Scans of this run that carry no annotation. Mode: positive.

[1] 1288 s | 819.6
801.7/0.583
797.9/0.036
790.8/0.060
787.7/0.707
786.5/0.040
775.7/0.348
769.6/0.137
760.6/0.035
759.7/1.000
759.0/0.335
757.7/0.130
743.7/0.139
741.5/0.292
733.7/0.053
725.5/0.066
715.6/0.071
687.7/0.033
551.6/0.032
508.5/0.039
497.5/0.044
455.4/0.038
451.4/0.036
437.5/0.237
436.7/0.157
435.5/0.115
421.3/0.146
419.5/0.145
418.6/0.056
417.4/0.073
399.5/0.036
383.3/0.061
363.5/0.040
305.0/0.041
287.1/0.047

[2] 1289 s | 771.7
753.7/1.000
750.2/0.032
749.3/0.077
727.7/0.652
726.7/0.055
711.6/0.542
710.8/0.069
709.6/0.049
693.6/0.175
685.7/0.031
667.6/0.214
653.8/0.034
553.7/0.043

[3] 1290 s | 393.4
393.4/0.078
375.4/1.000
335.4/0.038
319.3/0.161
293.4/0.110
281.3/0.034

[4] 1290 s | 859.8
843.7/0.078
842.6/0.160
841.6/0.333
815.6/1.000
813.5/0.047
801.7/0.046
799.6/0.430
797.7/0.044
771.6/0.605
770.8/0.142
769.7/0.054
755.7/0.090
727.7/0.033
711.6/0.090
565.5/0.037
551.5/0.092
549.6/0.139
537.6/0.034
535.5/0.043

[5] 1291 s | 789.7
771.6/1.000
745.6/0.867
729.5/0.184
727.6/0.536
711.6/0.092
685.7/0.112
667.5/0.072
571.6/0.078
570.7/0.037
553.7/0.043

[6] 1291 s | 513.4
495.6/1.000
485.4/0.151
483.6/0.189
481.3/0.206
469.4/0.131
465.4/0.057
455.6/0.153
454.7/0.105
453.4/0.273
446.0/0.036
441.4/0.062
440.0/0.208
437.4/0.081
435.3/0.186
429.5/0.039
413.5/0.099
409.7/0.034
399.6/0.119
397.3/0.128
377.6/0.037
371.7/0.074
367.3/0.035
363.3/0.041
349.3/0.049
348.4/0.085
347.3/0.052
340.9/0.099
311.2/0.173
305.2/0.056
299.2/0.035
287.2/0.035
265.3/0.054
259.2/0.068
157.1/0.035

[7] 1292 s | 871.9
871.8/1.000
853.6/0.370
835.7/0.026
828.8/0.045
827.7/0.483
811.6/0.052
809.6/0.062
793.6/0.032
785.8/0.017
783.6/0.041
767.6/0.049
765.6/0.023
727.8/0.016
683.6/0.026
567.6/0.015

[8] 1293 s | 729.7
711.5/0.378
685.6/1.000
670.6/0.107
669.6/0.563
667.6/0.089
651.6/0.112
643.6/0.042
625.6/0.137
511.6/0.244
510.4/0.055
509.6/0.033
493.5/0.109
475.4/0.041
451.5/0.107
433.4/0.116
415.5/0.042

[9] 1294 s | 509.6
509.6/0.427
495.6/0.037
494.4/0.314
491.5/1.000
479.5/0.131
477.6/0.126
476.6/0.091
473.6/0.036
465.5/0.046
464.8/0.034
464.0/0.036
452.4/0.132
451.4/0.115
449.5/0.135
435.8/0.037
423.3/0.205
409.6/0.054
396.5/0.051
395.4/0.041
394.4/0.033
393.5/0.139
391.4/0.182
381.4/0.116
335.4/0.052
313.2/0.073
281.3/0.044

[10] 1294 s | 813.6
769.6/1.000
727.7/0.032
725.6/0.480
709.8/0.034
683.7/0.065
665.6/0.124
509.6/0.269

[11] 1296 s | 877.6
859.7/0.438
858.8/0.440
858.0/0.032
833.7/0.435
832.7/0.410
832.1/0.059
817.6/1.000
816.9/0.094
815.6/0.179
814.6/0.214
799.6/0.194
789.6/0.132
788.6/0.156
773.7/0.052
771.7/0.098
770.5/0.147
757.5/0.209
745.4/0.056
739.7/0.095
721.6/0.048
554.5/0.052
513.5/0.197
495.4/0.276
477.5/0.092
459.4/0.061
453.6/0.141
441.4/0.119
435.5/0.508
423.2/0.055
417.5/0.243
399.5/0.086
381.3/0.147
363.4/0.101
329.3/0.034
311.4/0.037
305.1/0.093

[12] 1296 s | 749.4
731.5/1.000
730.6/0.591
727.4/0.379
719.6/0.554
717.6/0.102
713.5/0.172
711.6/0.110
707.5/0.170
705.6/0.424
704.9/0.267
689.6/0.710
688.7/0.517
683.7/0.142
672.7/0.090
671.5/0.415
670.5/0.142
663.5/0.846
655.6/0.115
653.5/0.291
649.6/0.107
634.6/0.121
625.6/0.131
623.5/0.368
617.5/0.116
536.5/0.148
535.4/0.085
531.4/0.087
513.4/0.113
493.4/0.130
470.1/0.085
455.6/0.079
454.6/0.116
453.4/0.264
435.5/0.170
417.4/0.120
399.5/0.183

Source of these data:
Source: Actaea racemosa
Mass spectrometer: LTQ XL
Preparation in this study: Plant material and supplements extracted; some extracts fractionated by water-methanol steps; analysed by LC-MS/MS on an LTQ XL.
Material: seed extract
Title: Analysis of botanicals and botanical supplements by LC-MS/MS-based molecular networking: approaches for annotating plant metabolites and authentication
